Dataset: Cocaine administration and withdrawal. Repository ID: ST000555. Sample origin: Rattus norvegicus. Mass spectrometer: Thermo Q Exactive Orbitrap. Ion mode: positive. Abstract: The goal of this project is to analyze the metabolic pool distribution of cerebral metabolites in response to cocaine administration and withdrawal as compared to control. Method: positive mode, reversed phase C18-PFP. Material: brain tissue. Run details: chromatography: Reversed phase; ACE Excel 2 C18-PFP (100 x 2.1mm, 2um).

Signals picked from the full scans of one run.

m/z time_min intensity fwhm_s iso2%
250.0 0.52 5.9e4 4 -
231.0 0.52 3.2e4 3 -
282.9 0.52 3.1e4 2 -
262.7 0.53 5.2e4 3 -
248.0 0.53 5.0e4 3 -
332.5 0.53 3.8e4 3 -
601.7 0.53 3.0e4 2 -
436.7 0.53 2.8e4 2 -
256.9 0.53 2.4e4 3 -
256.0 0.53 2.4e4 4 -
212.5 0.53 2.4e4 3 -
233.9 0.54 8.3e4 3 -
184.2 0.54 7.2e4 3 -
250.9 0.54 7.0e4 3 -
402.5 0.54 5.6e4 3 -
308.2 0.54 5.3e4 4 -
306.4 0.54 5.1e4 4 -
305.6 0.54 3.9e4 3 -
253.1 0.54 2.5e4 5 -
427.4 0.54 2.5e4 3 -
454.5 0.54 2.4e4 2 -
304.6 0.54 8.4e4 3 -
194.8 0.54 7.6e4 4 -
400.5 0.54 6.3e4 3 -
401.6 0.54 6.0e4 3 -
254.8 0.54 5.3e4 3 -
514.7 0.54 4.1e4 3 -
403.7 0.54 3.8e4 4 -
438.0 0.54 3.8e4 3 -
399.8 0.54 3.3e4 2 -
414.9 0.54 3.2e4 4 -
438.9 0.54 3.0e4 3 -
458.2 0.54 3.0e4 5 -
615.5 0.54 2.8e4 5 -
556.6 0.54 2.7e4 3 -
481.6 0.54 2.6e4 3 -
333.0 0.54 2.6e4 3 -
441.9 0.54 2.6e4 3 -
86.4 0.54 2.4e4 4 -
537.2 0.54 2.4e4 4 -
452.9 0.54 2.4e4 2 -
304.0 0.55 7.2e4 3 -
306.9 0.55 4.8e4 5 -
516.9 0.55 4.6e4 4 -
423.4 0.55 4.3e4 3 -
286.6 0.55 4.3e4 3 -
265.2 0.55 4.1e4 4 -
472.2 0.55 3.6e4 3 -
547.3 0.55 3.2e4 3 -
323.7 0.55 3.1e4 3 -
403.0 0.55 3.0e4 3 -
428.2 0.55 2.7e4 6 -
445.9 0.55 2.7e4 4 -
422.5 0.55 2.6e4 3 -
519.0 0.55 2.6e4 5 -
413.9 0.55 2.5e4 4 -
580.6 0.55 2.5e4 2 -
467.4 0.55 2.5e4 3 -
381.7 0.55 2.5e4 2 -
302.9 0.55 2.3e4 4 -
248.8 0.56 6.2e4 3 -
161.1 0.56 5.8e4 5 -
514.2 0.56 4.5e4 4 -
416.6 0.56 3.9e4 3 -
543.1 0.56 3.7e4 2 -
348.5 0.56 3.2e4 3 -
515.2 0.56 3.1e4 5 -
263.9 0.56 3.0e4 3 -
628.6 0.56 2.8e4 3 -
473.0 0.56 2.6e4 4 -
252.2 0.56 2.6e4 4 -
418.3 0.56 2.5e4 3 -
479.3 0.56 2.4e4 4 -
287.7 0.56 2.3e4 3 -
444.7 0.56 3.1e4 3 -
470.9 0.56 2.6e4 3 -
334.7 0.56 2.4e4 4 -
300.9 0.57 3.8e4 2 -
486.9 0.57 2.4e4 5 -
298.2 0.58 4.3e4 5 -
389.0 0.58 2.8e4 2 -
456.7 0.59 3.1e4 2 -
168.3 0.59 9.0e4 3 -
80.2 0.59 3.5e4 4 -
744.6 0.59 3.2e4 2 -
686.0 0.59 2.8e4 2 -
594.7 0.60 7.3e4 4 -
782.6 0.60 6.5e4 3 -
512.3 0.60 5.1e4 3 -
200.2 0.60 4.6e4 4 -
360.8 0.60 4.0e4 2 -
818.6 0.60 3.1e4 2 -
656.8 0.60 2.9e4 5 -
606.1 0.60 2.5e4 3 -
963.7 0.60 2.4e4 4 -
510.7 0.61 1.0e5 3 -
478.7 0.61 1.0e5 4 -
562.7 0.61 9.9e4 2 -
85.1 0.61 9.4e4 4 -
171.1 0.61 9.2e4 5 -
646.6 0.61 8.9e4 2 -
109.0 0.61 7.8e4 3 -
546.7 0.61 7.8e4 2 -
698.7 0.61 6.7e4 3 -
587.9 0.61 5.8e4 3 -
798.6 0.61 5.7e4 3 -
580.8 0.61 5.2e4 4 -
748.6 0.61 5.0e4 6 -
530.7 0.61 4.8e4 3 -
610.7 0.61 4.3e4 3 -
966.3 0.61 4.1e4 3 -
519.6 0.61 4.0e4 2 -
655.7 0.61 3.9e4 3 -
876.7 0.61 3.4e4 5 -
444.8 0.61 3.3e4 2 -
908.6 0.61 3.1e4 4 -
378.8 0.61 2.9e4 3 -
578.7 0.61 9.9e4 2 -
159.0 0.61 9.1e4 2 -
630.7 0.61 8.7e4 4 -
310.9 0.61 8.5e4 4 -
714.6 0.61 8.1e4 3 -
442.8 0.61 7.7e4 2 -
662.7 0.61 7.6e4 3 -
394.7 0.61 7.4e4 3 -
603.8 0.61 6.8e4 3 -
730.6 0.61 6.8e4 2 -
572.1 0.61 6.2e4 3 -
596.6 0.61 6.1e4 3 -
496.8 0.61 6.1e4 3 -
535.8 0.61 6.1e4 2 -
209.1 0.61 6.1e4 3 -
526.6 0.61 6.0e4 4 -
462.8 0.61 5.9e4 4 -
678.7 0.61 5.6e4 3 -
451.9 0.61 5.6e4 3 -
614.7 0.61 5.5e4 4 -
945.8 0.61 5.2e4 5 -
746.6 0.61 4.9e4 2 -
383.9 0.61 4.3e4 3 -
435.9 0.61 4.3e4 4 -
648.5 0.61 4.2e4 3 -
344.8 0.61 3.9e4 2 -
682.0 0.61 3.9e4 3 -
814.6 0.61 3.6e4 3 -
97.1 0.61 3.6e4 3 -
548.7 0.61 3.6e4 5 -
694.8 0.61 3.6e4 3 -
680.9 0.61 3.5e4 3 -
712.2 0.61 3.5e4 2 -
854.4 0.61 3.2e4 2 -
672.0 0.61 3.1e4 5 -
601.3 0.61 3.0e4 3 -
464.9 0.61 2.6e4 5 -
700.7 0.61 2.6e4 4 -
850.5 0.62 8.4e4 3 -
232.1 0.62 8.0e4 3 -
663.7 0.62 6.5e4 3 -
804.3 0.62 6.3e4 3 -
888.8 0.62 6.0e4 3 -
972.9 0.62 5.7e4 2 -
847.8 0.62 5.6e4 2 -
520.0 0.62 5.5e4 3 -
898.6 0.62 5.5e4 2 -
689.0 0.62 5.5e4 3 -
635.7 0.62 5.4e4 2 -
881.8 0.62 4.9e4 3 -
867.8 0.62 4.9e4 5 -
284.1 0.62 4.8e4 4 -
649.6 0.62 4.8e4 5 -
794.3 0.62 4.8e4 3 -
719.6 0.62 4.7e4 4 -
598.6 0.62 4.7e4 4 -
755.7 0.62 4.7e4 4 -
783.9 0.62 4.5e4 2 -
632.7 0.62 4.4e4 4 -
542.6 0.62 4.4e4 3 -
529.9 0.62 4.4e4 6 -
900.8 0.62 4.3e4 3 -
640.8 0.62 4.3e4 4 -
687.8 0.62 4.3e4 4 -
801.6 0.62 4.3e4 3 -
956.6 0.62 4.3e4 3 -
565.8 0.62 4.2e4 3 -
367.9 0.62 4.2e4 2 -
599.8 0.62 4.2e4 2 -
830.9 0.62 4.1e4 4 -
528.0 0.62 4.1e4 7 -
886.4 0.62 4.1e4 3 -
936.7 0.62 4.1e4 5 -
920.4 0.62 4.1e4 3 -
677.1 0.62 4.0e4 1 -
690.8 0.62 4.0e4 3 -
673.1 0.62 3.9e4 3 -
703.8 0.62 3.9e4 4 -
544.7 0.62 3.9e4 8 -
657.7 0.62 3.9e4 6 -
669.9 0.62 3.9e4 4 -
503.8 0.62 3.9e4 4 -
831.6 0.62 3.7e4 3 -
671.0 0.62 3.7e4 5 -
702.7 0.62 3.6e4 3 -
585.3 0.62 3.6e4 4 -
772.5 0.62 3.6e4 5 -
752.3 0.62 3.6e4 3 -
629.0 0.62 3.5e4 5 -
625.0 0.62 3.5e4 5 -
710.4 0.62 3.5e4 5 -
753.4 0.62 3.4e4 3 -
600.8 0.62 3.4e4 7 -
611.9 0.62 3.3e4 3 -
764.1 0.62 3.3e4 3 -
446.8 0.62 3.3e4 4 -
773.9 0.62 3.2e4 4 -
623.7 0.62 3.2e4 5 -
807.7 0.62 3.2e4 4 -
595.7 0.62 3.1e4 4 -
570.5 0.62 3.0e4 4 -
728.7 0.62 3.0e4 5 -
516.4 0.62 2.9e4 6 -
823.0 0.62 2.7e4 5 -
779.7 0.62 2.6e4 4 -
799.3 0.63 9.2e4 3 -
834.5 0.63 8.8e4 2 -
824.9 0.63 8.6e4 3 -
954.4 0.63 8.1e4 3 -
815.0 0.63 7.9e4 3 -
902.6 0.63 7.9e4 3 -
739.6 0.63 7.9e4 2 -
924.7 0.63 7.6e4 3 -
980.5 0.63 7.3e4 2 -
974.6 0.63 7.0e4 4 -
832.5 0.63 7.0e4 2 -
877.8 0.63 6.8e4 3 -
965.5 0.63 6.6e4 2 -
907.9 0.63 6.4e4 2 -
641.6 0.63 6.3e4 2 -
946.8 0.63 6.2e4 3 -
927.1 0.63 6.2e4 3 -
559.1 0.63 6.2e4 3 -
734.5 0.63 6.2e4 3 -
917.9 0.63 6.2e4 2 -
849.7 0.63 6.1e4 2 -
914.6 0.63 6.0e4 3 -
696.1 0.63 6.0e4 3 -
851.2 0.63 6.0e4 2 -
842.2 0.63 6.0e4 3 -
775.6 0.63 6.0e4 3 -
737.2 0.63 5.9e4 2 -
520.8 0.63 5.9e4 3 -
709.8 0.63 5.9e4 3 -
880.4 0.63 5.8e4 3 -
875.6 0.63 5.8e4 2 -
601.8 0.63 5.8e4 4 -
920.1 0.63 5.7e4 2 -
747.8 0.63 5.6e4 3 -
658.7 0.63 5.5e4 3 -
218.1 0.63 5.5e4 2 -
889.9 0.63 5.5e4 3 -
933.4 0.63 5.5e4 2 -
894.4 0.63 5.4e4 2 -
852.3 0.63 5.4e4 2 -
784.3 0.63 5.4e4 4 -
932.1 0.63 5.4e4 4 -
865.5 0.63 5.4e4 2 -
843.3 0.63 5.3e4 3 -
544.0 0.63 5.3e4 3 -
553.1 0.63 5.3e4 2 -
871.5 0.63 5.2e4 2 -
721.2 0.63 5.2e4 3 -
759.1 0.63 5.2e4 3 -
878.3 0.63 5.2e4 4 -
762.6 0.63 5.1e4 3 -
950.5 0.63 5.0e4 3 -
763.5 0.63 5.0e4 3 -
874.5 0.63 4.9e4 2 -
811.0 0.63 4.9e4 2 -
724.8 0.63 4.9e4 4 -
840.9 0.63 4.8e4 3 -
639.7 0.63 4.8e4 3 -
969.6 0.63 4.7e4 3 -
546.0 0.63 4.7e4 3 -
750.4 0.63 4.7e4 5 -
227.2 0.63 4.7e4 4 -
704.9 0.63 4.6e4 3 -
785.9 0.63 4.6e4 2 -
577.9 0.63 4.6e4 6 -
633.7 0.63 4.6e4 3 -
484.0 0.63 4.5e4 2 -
682.8 0.63 4.5e4 3 -
959.5 0.63 4.5e4 3 -
644.8 0.63 4.5e4 3 -
625.8 0.63 4.5e4 3 -
780.8 0.63 4.5e4 2 -
492.0 0.63 4.4e4 2 -
675.0 0.63 4.4e4 4 -
608.8 0.63 4.3e4 4 -
987.0 0.63 4.3e4 4 -
862.1 0.63 4.3e4 4 -
754.6 0.63 4.2e4 3 -
884.1 0.63 4.2e4 2 -
727.3 0.63 4.2e4 3 -
847.3 0.63 4.2e4 3 -
808.9 0.63 4.1e4 3 -
949.4 0.63 3.9e4 4 -
720.3 0.63 3.9e4 4 -
693.7 0.63 3.8e4 2 -
742.3 0.63 3.8e4 3 -
645.7 0.63 3.8e4 5 -
504.9 0.63 3.8e4 2 -
594.2 0.63 3.8e4 4 -
634.7 0.63 3.7e4 3 -
561.4 0.63 3.7e4 3 -
448.2 0.63 3.7e4 3 -
746.2 0.63 3.7e4 3 -
773.5 0.63 3.7e4 4 -
636.6 0.63 3.7e4 3 -
941.7 0.63 3.6e4 5 -
629.9 0.63 3.6e4 3 -
487.8 0.63 3.5e4 5 -
556.6 0.63 3.5e4 3 -
743.8 0.63 3.5e4 2 -
935.3 0.63 3.5e4 5 -
554.1 0.63 3.5e4 5 -
502.2 0.63 3.4e4 2 -
944.7 0.63 3.3e4 4 -
717.9 0.63 3.3e4 5 -
778.4 0.63 3.3e4 3 -
597.3 0.63 3.3e4 3 -
999.0 0.63 3.3e4 4 -
586.9 0.63 3.3e4 4 -
203.2 0.63 3.2e4 4 -
719.2 0.63 3.2e4 5 -
855.6 0.63 3.2e4 3 -
555.7 0.63 3.2e4 5 -
490.0 0.63 3.0e4 3 -
603.2 0.63 3.0e4 5 -
806.8 0.63 3.0e4 3 -
532.8 0.63 2.6e4 3 -
114.1 0.63 1.0e5 1 -
315.9 0.63 8.1e4 3 -
805.1 0.63 8.0e4 3 -
320.8 0.63 7.9e4 1 -
318.2 0.63 7.2e4 2 -
301.9 0.63 6.8e4 2 -
922.1 0.63 6.7e4 3 -
756.6 0.63 6.2e4 2 -
937.6 0.63 6.2e4 3 -
860.7 0.63 6.1e4 3 -
985.5 0.63 6.1e4 4 -
909.0 0.63 5.9e4 2 -
906.3 0.63 5.8e4 2 -
821.3 0.63 5.6e4 3 -
994.8 0.63 5.5e4 3 -
968.9 0.63 5.5e4 2 -
920.9 0.63 5.5e4 3 -
828.7 0.63 5.4e4 4 -
893.5 0.63 5.4e4 3 -
990.0 0.63 5.2e4 3 -
219.2 0.63 5.0e4 2 -
836.7 0.63 5.0e4 2 -
887.0 0.63 4.8e4 3 -
924.3 0.63 4.8e4 3 -
726.7 0.63 4.7e4 2 -
797.9 0.63 4.6e4 4 -
858.8 0.63 4.6e4 3 -
732.6 0.63 4.6e4 5 -
892.2 0.63 4.6e4 4 -
812.0 0.63 4.5e4 3 -
789.9 0.63 4.5e4 4 -
837.6 0.63 4.5e4 2 -
695.7 0.63 4.4e4 2 -
722.6 0.63 4.2e4 3 -
581.8 0.63 3.9e4 3 -
961.0 0.63 3.8e4 5 -
776.3 0.63 3.8e4 5 -
676.1 0.63 3.8e4 3 -
692.6 0.63 3.7e4 5 -
839.7 0.63 3.7e4 3 -
931.0 0.63 3.6e4 5 -
857.7 0.63 3.6e4 4 -
576.7 0.63 3.6e4 5 -
471.8 0.63 3.5e4 2 -
947.3 0.63 3.5e4 5 -
503.0 0.63 3.3e4 3 -
736.4 0.63 3.3e4 3 -
665.6 0.63 3.1e4 5 -
895.0 0.63 3.1e4 4 -
869.6 0.63 2.9e4 3 -
729.3 0.63 2.5e4 7 -
762.1 0.63 2.4e4 5 -
252.1 0.64 8.9e4 5 -
201.1 0.64 7.8e4 1 -
977.5 0.64 7.3e4 2 -
465.8 0.64 6.8e4 1 -
637.6 0.64 6.3e4 3 -
983.7 0.64 6.3e4 3 -
768.9 0.64 6.2e4 5 -
707.1 0.64 6.1e4 2 -
866.1 0.64 5.9e4 3 -
